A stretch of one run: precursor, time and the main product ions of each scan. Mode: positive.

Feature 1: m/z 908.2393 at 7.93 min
strong [30-100%]:
908.240
medium [10-30%]:
355.069 / 371.102 / 445.121 / 823.668
weak [0-10%]:
207.035 / 223.067 / 267.000 / 281.050 / 297.079 / 297.102 / 341.018 / 415.037 / 429.087 / 519.134 / 519.159 / 640.585 / 640.627 / 743.552 / 764.595 / 823.711 / 824.668 / 825.674

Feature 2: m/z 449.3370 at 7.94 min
strong [30-100%]:
59.063 / 449.340
weak [0-10%]:
350.338 / 420.326

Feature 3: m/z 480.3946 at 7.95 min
strong [30-100%]:
88.112 / 420.321 / 480.394
medium [10-30%]:
89.116 / 411.314 / 450.362
weak [0-10%]:
162.946 / 184.080 / 207.023 / 223.065 / 256.262 / 264.260 / 297.086 / 372.978 / 393.208 / 397.214 / 399.348 / 411.333 / 420.271 / 420.814 / 421.192 / 445.365 / 463.380

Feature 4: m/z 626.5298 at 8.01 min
strong [30-100%]:
521.455 / 626.531
medium [10-30%]:
327.252 / 353.276 / 381.299 / 409.332
weak [0-10%]:
313.271 / 327.286 / 339.285 / 353.249 / 353.264 / 355.280 / 355.297 / 383.315 / 411.340 / 437.360 / 465.382 / 493.405 / 493.433 / 549.471 / 577.505 / 577.525 / 591.522 / 608.589 / 608.611

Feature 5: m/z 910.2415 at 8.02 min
strong [30-100%]:
910.236
weak [0-10%]:
267.002 / 281.050 / 282.056 / 283.025 / 297.082 / 341.014 / 355.069 / 356.064 / 357.067 / 357.078 / 371.095 / 371.119 / 372.109 / 373.089 / 373.107 / 429.102 / 430.087 / 431.091 / 445.102 / 445.122 / 446.128 / 446.148 / 447.125 / 617.498 / 617.527

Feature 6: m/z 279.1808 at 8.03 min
strong [30-100%]:
98.975 / 158.996 / 159.032
medium [10-30%]:
149.023 / 201.045 / 219.054 / 219.090

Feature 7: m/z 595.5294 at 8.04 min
strong [30-100%]:
313.273 / 337.270 / 338.276 / 577.516 / 577.572 / 595.535
medium [10-30%]:
240.268 / 339.284 / 578.516
weak [0-10%]:
236.239 / 236.263 / 237.240 / 241.274 / 265.273 / 312.270 / 341.309 / 547.577 / 559.562

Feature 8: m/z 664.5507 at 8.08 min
strong [30-100%]:
341.305 / 342.308 / 343.310 / 629.538 / 647.552
medium [10-30%]:
270.229 / 287.237 / 288.240 / 289.245 / 362.277 / 363.278
weak [0-10%]:
119.084 / 203.180 / 204.183 / 269.226 / 271.235 / 361.274 / 365.265 / 367.283 / 529.462 / 608.391

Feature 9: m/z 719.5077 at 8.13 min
strong [30-100%]:
319.198 / 321.207 / 602.586 / 659.494
medium [10-30%]:
262.255 / 375.220 / 604.536 / 620.598
weak [0-10%]:
323.224 / 620.576

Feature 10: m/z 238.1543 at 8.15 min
strong [30-100%]:
84.079 / 196.140 / 221.142 / 238.150
medium [10-30%]:
101.061 / 113.031 / 154.099 / 164.065 / 196.104
weak [0-10%]:
98.979

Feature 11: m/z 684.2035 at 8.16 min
strong [30-100%]:
684.201
medium [10-30%]:
341.016 / 355.069 / 429.088
weak [0-10%]:
147.064 / 207.031 / 221.083 / 266.997 / 281.049 / 295.101 / 400.983 / 489.050

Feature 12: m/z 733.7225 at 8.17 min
strong [30-100%]:
733.719
medium [10-30%]:
88.112 / 628.581
weak [0-10%]:
102.131 / 349.207 / 646.613

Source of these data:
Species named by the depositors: Homo sapiens
Data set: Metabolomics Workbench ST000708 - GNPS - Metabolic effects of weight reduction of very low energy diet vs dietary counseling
